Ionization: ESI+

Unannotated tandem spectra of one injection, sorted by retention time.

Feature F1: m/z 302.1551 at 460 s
strong (>30%): 92.048 130.162 154.100 161.079 170.098 180.082 182.113 213.908 222.088 232.105 234.092 237.092 239.167 248.173 267.112 271.173 280.980 294.175

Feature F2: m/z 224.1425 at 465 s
strong (>30%): 91.054 93.069 165.055
medium (5-30%): 79.057 92.058 92.067 93.087 105.972 119.047 119.056 121.064 121.073 140.085 149.043 166.059 180.043 193.014 217.033

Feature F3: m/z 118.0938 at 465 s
strong (>30%): 85.007 91.053 97.067 98.894 103.950 105.041 118.094
medium (5-30%): 111.982

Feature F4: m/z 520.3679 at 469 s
strong (>30%): 89.059 177.109 503.308
medium (5-30%): 134.089 183.081 187.084 197.110 213.118 221.142 254.116 270.948 305.148 313.117 338.132 343.183 419.693 491.086 503.268

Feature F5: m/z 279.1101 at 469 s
strong (>30%): 149.022 176.984 218.080 219.052
medium (5-30%): 120.083 136.951 146.059 148.987 149.036 159.979 171.036 173.050 177.977 179.001 183.038 194.993 196.005 199.997

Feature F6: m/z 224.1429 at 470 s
strong (>30%): 91.053 93.068 121.066 165.054
medium (5-30%): 77.040 92.062 94.072 104.058 107.049 149.023 163.083 165.072 166.052 166.058 169.036 192.997 222.113 224.144

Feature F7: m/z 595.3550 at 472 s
strong (>30%): 99.055 195.202 224.159 245.071 281.116 294.148 297.968 345.134 381.228 395.010 396.667 433.711 497.597 499.357 543.281 544.275 569.974 570.318

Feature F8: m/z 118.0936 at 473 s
strong (>30%): 97.008 107.022 112.967
medium (5-30%): 102.064

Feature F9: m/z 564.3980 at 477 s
strong (>30%): 89.060 133.084 547.310 547.334 548.346
medium (5-30%): 234.087 250.114 327.197 338.931 344.140 353.221 397.250 419.010 487.057 494.818 503.316 538.981 548.324

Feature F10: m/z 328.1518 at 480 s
strong (>30%): 89.039 110.059 135.052 149.074 150.982 211.147 242.091 242.101 243.089 283.900
medium (5-30%): 96.046 109.051 119.059 121.057 149.100 188.966 234.875 264.969

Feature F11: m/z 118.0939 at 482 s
strong (>30%): 72.937 105.038 111.985 114.008 114.047
medium (5-30%): 90.924 105.047

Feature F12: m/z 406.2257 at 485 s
strong (>30%): 106.065 120.080 214.120 259.131 388.189
medium (5-30%): 154.084 171.090 182.078 227.095 239.088 259.143 260.147 261.153 261.938 280.131 388.170 393.211 406.230

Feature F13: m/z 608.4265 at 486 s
strong (>30%): 133.084 137.079 177.109 591.360 592.368
medium (5-30%): 104.061 170.128 177.118 260.142 270.009 285.085 300.123 328.132 358.097 420.170 508.929 579.885 599.910

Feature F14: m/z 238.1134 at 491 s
strong (>30%): 92.052 120.046 123.034 151.063 166.059 179.070 180.071 181.076 183.093 193.077 197.041 207.076 209.095 210.102 210.113 236.084
medium (5-30%): 136.955 155.063

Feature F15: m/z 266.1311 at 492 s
strong (>30%): 92.048 120.044 122.064 130.049 135.055 136.058 137.070 175.086 184.956 208.086 248.100 249.066
medium (5-30%): 93.058 108.922 137.083 142.019 161.058 183.008

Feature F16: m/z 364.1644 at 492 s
strong (>30%): 255.077
medium (5-30%): 86.093 92.048 104.106 120.080 121.056 129.050 146.068 167.075 193.074 193.991 223.086 225.070 238.087 239.104 240.167 329.163 348.298

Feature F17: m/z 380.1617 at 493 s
strong (>30%): 95.059 104.111 115.054 116.068 123.066 186.078 190.962 198.055 201.112 203.071 203.082 238.095 255.071 255.093 272.061 278.893 290.910 308.255

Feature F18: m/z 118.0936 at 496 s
strong (>30%): 77.941 91.056 113.963

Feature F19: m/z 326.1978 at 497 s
strong (>30%): 81.034 105.032 178.076 186.979 218.991 249.089 255.998 262.992 265.086 267.105 270.024 292.128 324.164
medium (5-30%): 91.054 135.043 185.044 194.078 268.103

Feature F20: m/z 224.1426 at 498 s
strong (>30%): 91.054 93.070 121.065 165.053 165.072
medium (5-30%): 77.045 79.054 92.062 103.055 104.051 106.008 121.052 122.064 129.071 149.028 164.044 181.075 188.065

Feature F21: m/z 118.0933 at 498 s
strong (>30%): 105.038 113.963

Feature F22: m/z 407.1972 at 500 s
strong (>30%): 261.102
medium (5-30%): 84.046 94.069 103.056 109.062 111.054 112.085 120.079 141.060 147.074 206.092 218.095 233.105 233.118 244.928 250.876 278.129 292.879

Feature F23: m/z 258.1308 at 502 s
strong (>30%): 172.079 174.984 176.984 223.147
medium (5-30%): 114.997 117.954 128.998 131.997 148.991 177.995 191.003 209.010 209.130 224.955 238.032 240.953 255.181 256.273

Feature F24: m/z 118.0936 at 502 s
strong (>30%): 91.056 96.033 103.063 118.095
medium (5-30%): 74.880 103.055

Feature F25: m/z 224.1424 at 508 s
strong (>30%): 91.055 93.070 121.064 165.055
medium (5-30%): 84.935 93.027 117.073 119.048 121.075 122.068 135.040 146.070 154.966 163.038 166.062 176.068 222.114 224.140

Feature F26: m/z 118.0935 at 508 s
strong (>30%): 90.911 90.938 105.039 111.988
medium (5-30%): 77.915

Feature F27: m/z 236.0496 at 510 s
strong (>30%): 97.008 125.000 132.994 172.953 176.984
medium (5-30%): 105.069 118.945 120.078 132.055 132.952 145.944 194.023 207.015 209.013 216.950 220.052 222.971 227.986

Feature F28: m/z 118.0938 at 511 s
strong (>30%): 102.050 105.052 113.967 118.097
medium (5-30%): 75.943

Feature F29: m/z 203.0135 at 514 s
strong (>30%): 84.960
medium (5-30%): 81.072 103.946 108.957 115.082 128.059 129.102 129.135 130.975 132.996 145.067 150.958 155.970 161.984 178.009 186.053 199.053 201.145

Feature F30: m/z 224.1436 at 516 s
strong (>30%): 91.053 93.070 121.068 165.053
medium (5-30%): 94.077 103.056 119.047 120.068 122.066 124.999 131.974 135.046 146.963 163.038 164.943 176.983 195.091 222.117
